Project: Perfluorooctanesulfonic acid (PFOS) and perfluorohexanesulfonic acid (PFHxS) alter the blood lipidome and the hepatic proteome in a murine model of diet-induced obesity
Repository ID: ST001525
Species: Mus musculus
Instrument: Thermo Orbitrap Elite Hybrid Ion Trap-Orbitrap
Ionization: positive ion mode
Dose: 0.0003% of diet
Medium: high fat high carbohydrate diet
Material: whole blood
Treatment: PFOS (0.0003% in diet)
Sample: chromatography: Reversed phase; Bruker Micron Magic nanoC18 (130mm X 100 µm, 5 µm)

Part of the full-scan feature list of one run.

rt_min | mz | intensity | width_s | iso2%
22.31 | 443.141 | 1.5e3 | 206 | -
22.31 | 381.225 | 1.4e3 | 23 | -
22.35 | 842.495 | 1.5e3 | 29 | -
22.38 | 424.731 | 1.4e3 | 33 | -
22.42 | 408.136 | 1.0e3 | 13 | -
22.46 | 357.698 | 4.2e3 | 24 | -
22.46 | 411.145 | 3.7e3 | 13 | -
22.46 | 413.238 | 3.3e3 | 29 | -
22.46 | 450.873 | 1.7e3 | 18 | -
22.46 | 794.344 | 1.4e3 | 15 | -
22.46 | 456.864 | 1.2e3 | 28 | -
22.46 | 789.389 | 9.5e2 | 16 | -
22.48 | 424.229 | 3.1e3 | 27 | -
22.48 | 772.363 | 1.7e3 | 17 | -
22.48 | 799.300 | 1.7e3 | 13 | -
22.48 | 432.211 | 9.9e2 | 36 | -
22.51 | 454.867 | 2.7e3 | 20 | -
22.53 | 430.888 | 1.1e4 | 22 | 79
22.53 | 428.891 | 5.0e3 | 20 | -
22.53 | 435.220 | 4.8e3 | 37 | -
22.53 | 452.870 | 3.6e3 | 20 | -
22.53 | 434.882 | 3.4e3 | 18 | -
22.53 | 371.198 | 2.5e3 | 24 | -
22.53 | 381.022 | 2.4e3 | 20 | -
22.53 | 622.364 | 2.2e3 | 13 | -
22.53 | 436.879 | 9.6e2 | 20 | -
22.57 | 391.194 | 1.7e3 | 24 | -
22.57 | 627.320 | 1.2e3 | 52 | -
22.57 | 504.301 | 1.1e3 | 16 | -
22.57 | 374.102 | 9.9e2 | 135 | -
22.62 | 360.175 | 1.3e4 | 20 | -
22.62 | 543.301 | 1.1e4 | 16 | 4
22.62 | 499.275 | 7.2e3 | 16 | -
22.62 | 357.167 | 4.5e3 | 22 | -
22.62 | 455.249 | 2.7e3 | 16 | -
22.62 | 713.336 | 1.5e3 | 12 | -
22.62 | 358.200 | 1.4e3 | 27 | -
22.64 | 565.283 | 1.6e4 | 20 | 4
22.64 | 521.257 | 1.0e4 | 20 | -
22.64 | 355.220 | 2.4e3 | 26 | -
22.64 | 453.343 | 2.2e3 | 17 | -
22.64 | 516.301 | 1.6e3 | 24 | -
22.64 | 508.203 | 1.5e3 | 70 | -
22.64 | 561.331 | 9.6e2 | 47 | -
22.68 | 475.325 | 1.5e3 | 19 | -
22.68 | 650.385 | 1.1e3 | 17 | -
22.75 | 635.385 | 2.2e4 | 14 | 8
22.75 | 657.367 | 1.9e4 | 14 | -
22.75 | 525.288 | 3.7e3 | 24 | -
22.75 | 459.280 | 2.1e3 | 15 | -
22.75 | 520.333 | 1.1e3 | 92 | -
22.75 | 715.372 | 9.5e2 | 88 | -
22.82 | 435.251 | 8.0e3 | 18 | -
22.82 | 457.233 | 7.0e3 | 30 | -
22.82 | 443.765 | 5.4e3 | 25 | -
22.82 | 454.225 | 1.9e3 | 24 | -
22.82 | 886.521 | 1.5e3 | 25 | -
22.87 | 446.242 | 6.2e3 | 17 | -
22.87 | 454.756 | 3.0e3 | 25 | -
22.87 | 497.251 | 1.8e3 | 20 | -
22.87 | 575.392 | 1.3e3 | 20 | -
22.90 | 452.278 | 2.3e3 | 22 | -
22.90 | 463.267 | 1.2e3 | 16 | -
22.90 | 407.204 | 1.0e3 | 57 | -
22.90 | 426.246 | 9.5e2 | 42 | -
22.93 | 454.726 | 1.0e3 | 20 | -
22.93 | 494.734 | 9.5e2 | 33 | -
23.01 | 433.158 | 3.7e3 | 18 | -
23.01 | 430.149 | 1.3e3 | 19 | -
23.06 | 382.189 | 1.9e4 | 15 | -
23.06 | 360.207 | 1.4e4 | 15 | -
23.06 | 368.720 | 1.2e4 | 15 | -
23.06 | 379.711 | 8.6e3 | 16 | -
23.06 | 377.233 | 5.8e3 | 16 | -
23.06 | 666.390 | 1.7e3 | 13 | -
23.11 | 609.309 | 1.5e4 | 16 | -
23.11 | 371.198 | 1.3e4 | 15 | -
23.11 | 565.283 | 1.3e4 | 16 | -
23.11 | 587.327 | 1.2e4 | 15 | -
23.11 | 543.301 | 1.1e4 | 15 | -
23.11 | 379.180 | 6.9e3 | 16 | -
23.11 | 647.158 | 4.5e3 | 14 | -
23.11 | 560.328 | 3.6e3 | 16 | -
23.11 | 625.176 | 2.7e3 | 13 | -
23.11 | 530.216 | 1.9e3 | 39 | -
23.11 | 391.194 | 1.7e3 | 16 | -
23.11 | 516.747 | 1.6e3 | 33 | -
23.11 | 516.301 | 1.1e3 | 18 | -
23.16 | 479.246 | 1.1e4 | 33 | -
23.16 | 465.778 | 8.1e3 | 25 | -
23.16 | 468.255 | 7.3e3 | 25 | -
23.16 | 476.769 | 5.9e3 | 27 | -
23.16 | 362.191 | 1.7e3 | 16 | -
23.16 | 930.548 | 1.7e3 | 22 | -
23.16 | 548.327 | 1.1e3 | 11 | -
23.23 | 457.265 | 1.2e4 | 25 | -
23.23 | 569.314 | 3.1e3 | 20 | -
23.23 | 503.306 | 2.2e3 | 16 | -
23.23 | 547.332 | 1.8e3 | 20 | -
23.25 | 679.411 | 1.0e4 | 13 | -
23.25 | 701.393 | 9.4e3 | 16 | -
23.25 | 474.291 | 3.7e3 | 25 | -
23.25 | 351.200 | 1.8e3 | 11 | -
23.25 | 359.713 | 1.4e3 | 16 | -
23.25 | 359.183 | 1.2e3 | 19 | -
23.28 | 479.748 | 4.6e3 | 27 | -
23.30 | 530.718 | 1.0e3 | 66 | -
23.30 | 527.207 | 1.0e3 | 22 | -
23.32 | 476.238 | 2.4e3 | 22 | -
23.32 | 693.390 | 1.1e3 | 81 | -
23.35 | 458.267 | 1.6e3 | 43 | -
23.40 | 413.077 | 4.6e3 | 34 | -
23.40 | 547.273 | 1.4e3 | 30 | -
23.40 | 566.428 | 1.2e3 | 10 | -
23.42 | 383.204 | 2.5e3 | 50 | -
23.42 | 432.090 | 2.2e3 | 41 | -
23.42 | 539.262 | 1.3e3 | 54 | -
23.46 | 434.882 | 2.9e3 | 19 | -
23.46 | 455.171 | 2.6e3 | 26 | -
23.46 | 495.197 | 1.9e3 | 30 | -
23.46 | 473.215 | 1.4e3 | 46 | -
23.46 | 450.873 | 1.1e3 | 16 | -
23.54 | 404.202 | 2.1e4 | 16 | -
23.54 | 382.220 | 1.8e4 | 15 | -
23.54 | 390.733 | 1.7e4 | 15 | -
23.54 | 393.211 | 1.4e4 | 15 | -
23.54 | 785.414 | 1.1e4 | 19 | -
23.54 | 430.888 | 1.0e4 | 16 | -
23.54 | 432.885 | 9.3e3 | 16 | -
23.54 | 401.724 | 8.7e3 | 20 | -
23.54 | 763.432 | 8.7e3 | 15 | -
23.54 | 653.335 | 8.4e3 | 23 | -
23.54 | 631.353 | 8.2e3 | 19 | -
23.54 | 587.327 | 8.1e3 | 20 | -
23.54 | 399.246 | 6.3e3 | 15 | -
23.54 | 401.193 | 5.3e3 | 15 | -
23.54 | 428.891 | 4.8e3 | 19 | -
23.54 | 604.354 | 3.8e3 | 25 | -
23.54 | 452.870 | 2.7e3 | 25 | -
23.54 | 454.867 | 2.3e3 | 19 | -
23.54 | 649.383 | 1.5e3 | 22 | -
23.54 | 737.417 | 1.4e3 | 99 | -
23.54 | 544.304 | 1.4e3 | 20 | -
23.54 | 974.573 | 1.3e3 | 20 | -
23.61 | 501.259 | 1.9e4 | 22 | -
23.61 | 487.791 | 1.7e4 | 20 | -
23.61 | 490.269 | 1.2e4 | 20 | -
23.61 | 496.304 | 6.1e3 | 28 | -
23.61 | 498.251 | 4.1e3 | 20 | -
23.61 | 552.229 | 3.2e3 | 28 | -
23.61 | 519.256 | 1.3e3 | 51 | -
23.67 | 740.464 | 1.3e4 | 13 | -
23.67 | 498.782 | 1.1e4 | 25 | -
23.67 | 736.432 | 7.3e3 | 16 | -
23.67 | 745.419 | 4.9e3 | 13 | -
23.67 | 723.437 | 4.4e3 | 16 | -
23.67 | 633.142 | 3.8e3 | 16 | -
23.67 | 384.204 | 3.7e3 | 19 | -
23.67 | 362.222 | 3.2e3 | 21 | -
23.67 | 613.340 | 2.9e3 | 16 | -
23.67 | 370.735 | 2.8e3 | 18 | -
23.67 | 373.213 | 2.7e3 | 13 | -
23.67 | 538.760 | 2.2e3 | 46 | -
23.67 | 547.333 | 2.0e3 | 16 | -
23.67 | 536.282 | 2.0e3 | 34 | -
23.67 | 381.196 | 1.8e3 | 13 | -
23.67 | 381.727 | 1.5e3 | 13 | -
23.67 | 979.529 | 1.1e3 | 19 | -
23.67 | 570.318 | 9.6e2 | 30 | -
23.73 | 601.355 | 3.5e3 | 10 | -
23.73 | 591.358 | 2.1e3 | 16 | -
23.73 | 527.769 | 1.3e3 | 63 | -
23.76 | 472.114 | 1.5e3 | 13 | -
23.76 | 569.788 | 1.0e3 | 27 | -
23.81 | 376.899 | 1.0e3 | 47 | -
23.88 | 512.282 | 2.1e4 | 18 | -
23.88 | 520.264 | 7.3e3 | 21 | -
23.88 | 549.782 | 2.5e3 | 34 | -
23.88 | 541.269 | 2.2e3 | 32 | -
23.88 | 781.443 | 2.1e3 | 77 | -
23.88 | 847.450 | 2.0e3 | 74 | -
23.96 | 404.233 | 2.0e4 | 16 | -
23.96 | 518.317 | 1.7e4 | 18 | -
23.96 | 824.485 | 1.5e4 | 16 | -
23.96 | 423.737 | 1.5e4 | 16 | -
23.96 | 415.224 | 1.4e4 | 16 | -
23.96 | 421.260 | 1.2e4 | 16 | -
23.96 | 675.379 | 7.1e3 | 16 | -
23.96 | 829.440 | 5.3e3 | 16 | -
23.96 | 423.206 | 4.5e3 | 11 | -
23.96 | 648.380 | 4.2e3 | 20 | -
23.96 | 807.458 | 4.1e3 | 16 | -
23.96 | 574.242 | 3.2e3 | 66 | -
23.96 | 558.296 | 3.0e3 | 39 | -
23.96 | 632.357 | 2.5e3 | 18 | -
23.96 | 571.764 | 2.1e3 | 20 | -
23.96 | 698.365 | 1.8e3 | 20 | -
23.96 | 563.251 | 1.7e3 | 37 | -
23.96 | 803.424 | 1.5e3 | 83 | -
23.96 | 571.233 | 1.5e3 | 27 | -
23.96 | 693.410 | 1.3e3 | 37 | -
23.96 | 1001.573 | 1.1e3 | 18 | -
23.96 | 552.260 | 1.0e3 | 31 | -
24.03 | 560.773 | 3.3e3 | 43 | -
24.03 | 477.184 | 3.0e3 | 20 | -
24.03 | 569.286 | 2.3e3 | 24 | -
24.03 | 395.226 | 2.1e3 | 13 | -
24.03 | 403.740 | 1.4e3 | 19 | -
24.11 | 784.490 | 5.0e3 | 15 | -
24.11 | 406.217 | 4.0e3 | 15 | -
24.11 | 392.749 | 2.6e3 | 15 | -
24.11 | 591.359 | 1.8e3 | 13 | -
24.11 | 635.385 | 1.4e3 | 31 | -
24.18 | 541.771 | 9.6e2 | 39 | -
24.21 | 542.277 | 1.0e4 | 17 | -
24.21 | 582.786 | 5.2e3 | 39 | -
24.21 | 571.795 | 3.7e3 | 34 | -
24.21 | 869.495 | 3.4e3 | 52 | -
24.21 | 825.469 | 3.0e3 | 55 | -
24.21 | 591.299 | 2.9e3 | 46 | -
24.21 | 593.777 | 2.8e3 | 34 | -
24.21 | 891.476 | 2.5e3 | 54 | -
24.21 | 550.263 | 1.8e3 | 22 | -
24.21 | 574.273 | 1.7e3 | 34 | -
24.21 | 588.822 | 1.4e3 | 34 | -
24.21 | 886.522 | 1.1e3 | 75 | -
24.21 | 530.262 | 1.0e3 | 29 | -
24.24 | 596.255 | 4.9e3 | 40 | -
24.24 | 580.309 | 4.8e3 | 30 | -
24.24 | 563.282 | 3.8e3 | 31 | -
24.24 | 593.246 | 1.8e3 | 43 | -
24.24 | 391.209 | 1.8e3 | 25 | -
24.24 | 613.273 | 1.6e3 | 33 | -
24.24 | 585.264 | 1.6e3 | 40 | -
24.32 | 434.759 | 1.9e4 | 16 | -
24.32 | 426.246 | 1.3e4 | 16 | -
24.32 | 445.750 | 1.3e4 | 16 | -
24.32 | 437.237 | 1.0e4 | 20 | -
24.32 | 443.273 | 8.3e3 | 16 | -
24.32 | 868.511 | 4.1e3 | 16 | -
24.32 | 851.484 | 1.7e3 | 21 | -
24.40 | 448.228 | 1.4e4 | 20 | -
24.40 | 431.092 | 2.0e3 | 62 | -
24.40 | 873.466 | 1.4e3 | 20 | -
24.40 | 393.225 | 1.1e3 | 70 | -
24.40 | 597.258 | 9.6e2 | 68 | -
24.40 | 672.910 | 9.6e2 | 22 | -
24.47 | 428.231 | 3.8e3 | 15 | -
24.47 | 406.249 | 3.1e3 | 17 | -
24.47 | 360.033 | 2.5e3 | 42 | -
24.47 | 935.503 | 2.2e3 | 39 | -
24.47 | 499.197 | 2.1e3 | 27 | -
24.47 | 417.240 | 1.8e3 | 13 | -
24.47 | 382.015 | 1.4e3 | 26 | -
24.53 | 414.762 | 3.1e3 | 17 | -
24.53 | 913.521 | 3.1e3 | 68 | -
24.53 | 979.529 | 1.9e3 | 63 | -
24.53 | 425.753 | 1.8e3 | 18 | -
24.53 | 538.807 | 1.0e3 | 22 | -
24.55 | 564.290 | 1.1e4 | 17 | -
24.55 | 431.225 | 3.6e3 | 15 | -
24.55 | 607.277 | 2.5e3 | 33 | -
24.55 | 572.276 | 2.0e3 | 26 | -
24.55 | 930.548 | 1.4e3 | 72 | -
24.55 | 575.285 | 1.2e3 | 30 | -
24.61 | 602.322 | 6.7e3 | 33 | -
24.61 | 604.799 | 6.6e3 | 33 | -
24.61 | 585.295 | 6.3e3 | 27 | -
24.61 | 618.268 | 6.1e3 | 28 | -
24.61 | 615.790 | 4.3e3 | 27 | -
24.61 | 613.313 | 4.2e3 | 37 | -
24.61 | 635.286 | 2.2e3 | 20 | -
24.61 | 610.835 | 2.1e3 | 23 | -
24.61 | 604.269 | 1.2e3 | 13 | -
24.65 | 593.808 | 4.9e3 | 30 | -
24.65 | 596.286 | 2.3e3 | 43 | -
24.65 | 615.260 | 1.7e3 | 46 | -
24.65 | 612.782 | 1.6e3 | 36 | -
24.70 | 456.772 | 1.2e4 | 14 | -
24.70 | 448.259 | 1.2e4 | 14 | -
24.70 | 459.250 | 6.6e3 | 14 | -
24.70 | 465.286 | 5.4e3 | 19 | -
24.75 | 470.241 | 1.1e4 | 16 | -
24.75 | 467.763 | 7.8e3 | 14 | -
24.75 | 625.211 | 9.7e2 | 22 | -
24.79 | 957.547 | 2.5e3 | 77 | -
24.79 | 657.299 | 2.1e3 | 25 | -
24.79 | 609.265 | 1.4e3 | 24 | -
24.79 | 895.511 | 1.1e3 | 59 | -
24.79 | 611.742 | 1.1e3 | 25 | -
24.84 | 521.210 | 1.5e3 | 19 | -
24.84 | 598.275 | 1.1e3 | 21 | -
24.84 | 1023.555 | 1.1e3 | 60 | -
24.87 | 586.304 | 1.1e4 | 23 | -
24.87 | 430.888 | 8.3e3 | 16 | -
24.87 | 615.821 | 6.2e3 | 44 | -
24.87 | 428.891 | 4.2e3 | 16 | -
24.87 | 436.775 | 3.1e3 | 12 | -
24.87 | 428.262 | 2.8e3 | 12 | -
24.87 | 450.243 | 2.6e3 | 16 | -
24.87 | 447.766 | 2.0e3 | 10 | -
24.87 | 594.289 | 1.5e3 | 15 | -
24.87 | 721.686 | 1.4e3 | 10 | -
24.87 | 439.253 | 1.4e3 | 10 | -
24.87 | 597.298 | 1.1e3 | 16 | -
24.87 | 450.873 | 1.0e3 | 24 | -
24.89 | 637.803 | 5.8e3 | 25 | -
24.89 | 640.281 | 5.6e3 | 25 | -
24.89 | 618.299 | 2.9e3 | 34 | -
24.89 | 632.848 | 2.3e3 | 37 | -
24.89 | 637.273 | 1.9e3 | 29 | -
24.89 | 445.288 | 1.7e3 | 10 | -
24.95 | 607.309 | 8.0e3 | 28 | -
24.95 | 626.812 | 7.6e3 | 32 | -
24.95 | 635.326 | 5.5e3 | 37 | -
24.95 | 629.290 | 2.5e3 | 32 | -
24.95 | 626.282 | 1.1e3 | 27 | -
25.01 | 624.335 | 6.4e3 | 40 | -
25.01 | 413.077 | 2.6e3 | 47 | -
25.01 | 634.795 | 1.7e3 | 47 | -
25.09 | 478.786 | 8.7e3 | 17 | -
25.09 | 470.272 | 7.1e3 | 17 | -
25.09 | 489.777 | 5.9e3 | 17 | -
25.09 | 487.299 | 5.4e3 | 17 | -
25.09 | 492.254 | 5.2e3 | 22 | -
25.09 | 481.263 | 4.6e3 | 25 | -
25.09 | 1001.573 | 2.1e3 | 49 | -
25.09 | 679.313 | 1.6e3 | 21 | -
25.09 | 415.213 | 1.4e3 | 29 | -
25.09 | 1018.600 | 1.3e3 | 27 | -
25.09 | 824.485 | 1.1e3 | 29 | -
25.17 | 608.317 | 1.2e4 | 18 | -
25.17 | 603.261 | 1.4e3 | 28 | -
25.17 | 622.765 | 1.1e3 | 31 | -
25.24 | 629.322 | 9.0e3 | 29 | -
25.24 | 646.348 | 7.8e3 | 30 | -
25.24 | 637.835 | 6.5e3 | 30 | -
25.24 | 648.826 | 6.3e3 | 39 | -
25.24 | 657.339 | 5.8e3 | 30 | -
25.24 | 662.294 | 5.7e3 | 32 | -
25.24 | 659.817 | 4.3e3 | 32 | -
25.24 | 640.312 | 3.5e3 | 32 | -
25.24 | 654.861 | 3.4e3 | 27 | -
25.24 | 651.304 | 2.2e3 | 38 | -
25.24 | 659.286 | 2.2e3 | 38 | -
25.24 | 631.278 | 2.2e3 | 32 | -
25.24 | 620.288 | 1.9e3 | 22 | -
25.24 | 639.792 | 1.8e3 | 24 | -
25.24 | 656.808 | 1.8e3 | 44 | -
25.24 | 642.269 | 1.6e3 | 24 | -
25.24 | 628.801 | 1.4e3 | 31 | -
25.24 | 633.756 | 1.2e3 | 29 | -
25.24 | 647.224 | 1.1e3 | 37 | -
25.31 | 1067.582 | 1.0e3 | 37 | -
25.38 | 701.325 | 2.0e3 | 32 | -
25.38 | 1089.626 | 1.0e3 | 11 | -
25.42 | 430.888 | 1.1e4 | 19 | -
25.42 | 630.330 | 9.8e3 | 18 | -
25.42 | 432.885 | 8.5e3 | 19 | -
25.42 | 500.799 | 6.0e3 | 12 | -
25.42 | 492.285 | 5.2e3 | 11 | -
25.42 | 428.891 | 4.9e3 | 26 | -
25.42 | 514.267 | 4.5e3 | 15 | -
25.42 | 511.789 | 4.3e3 | 11 | -
25.42 | 452.870 | 4.1e3 | 17 | -
25.42 | 434.882 | 3.5e3 | 19 | -
25.42 | 454.867 | 3.4e3 | 15 | -
25.42 | 509.312 | 3.1e3 | 12 | -
25.42 | 429.889 | 2.8e3 | 17 | -
25.42 | 503.276 | 2.5e3 | 21 | -
25.42 | 450.873 | 1.9e3 | 15 | -
25.42 | 1045.599 | 1.6e3 | 61 | -
25.42 | 638.316 | 1.5e3 | 27 | -
25.42 | 666.760 | 1.4e3 | 20 | -
25.42 | 604.846 | 1.1e3 | 12 | -
25.47 | 679.854 | 3.0e3 | 46 | -
25.47 | 673.316 | 1.9e3 | 42 | -
25.49 | 668.863 | 4.0e3 | 37 | -
25.49 | 633.787 | 1.3e3 | 17 | -
25.49 | 682.832 | 1.3e3 | 42 | -
25.52 | 651.335 | 8.6e3 | 32 | -
25.52 | 659.848 | 7.2e3 | 27 | -
25.52 | 670.839 | 6.5e3 | 38 | -
25.52 | 662.325 | 3.2e3 | 32 | -
25.52 | 661.881 | 1.0e3 | 14 | -
25.54 | 681.830 | 4.0e3 | 32 | -
25.54 | 684.307 | 3.7e3 | 66 | -
25.54 | 653.292 | 2.6e3 | 23 | -
25.54 | 472.288 | 2.5e3 | 11 | -
25.54 | 480.801 | 2.2e3 | 11 | -
25.54 | 678.821 | 1.8e3 | 49 | -
25.54 | 644.778 | 1.6e3 | 41 | -
25.54 | 491.792 | 1.5e3 | 14 | -
25.54 | 681.298 | 1.5e3 | 53 | -
25.54 | 669.237 | 1.5e3 | 31 | -
25.54 | 494.270 | 1.3e3 | 15 | -
25.54 | 673.818 | 1.1e3 | 46 | -
25.60 | 668.361 | 6.7e3 | 32 | -
25.60 | 679.352 | 5.4e3 | 29 | -
25.60 | 676.874 | 3.1e3 | 29 | -
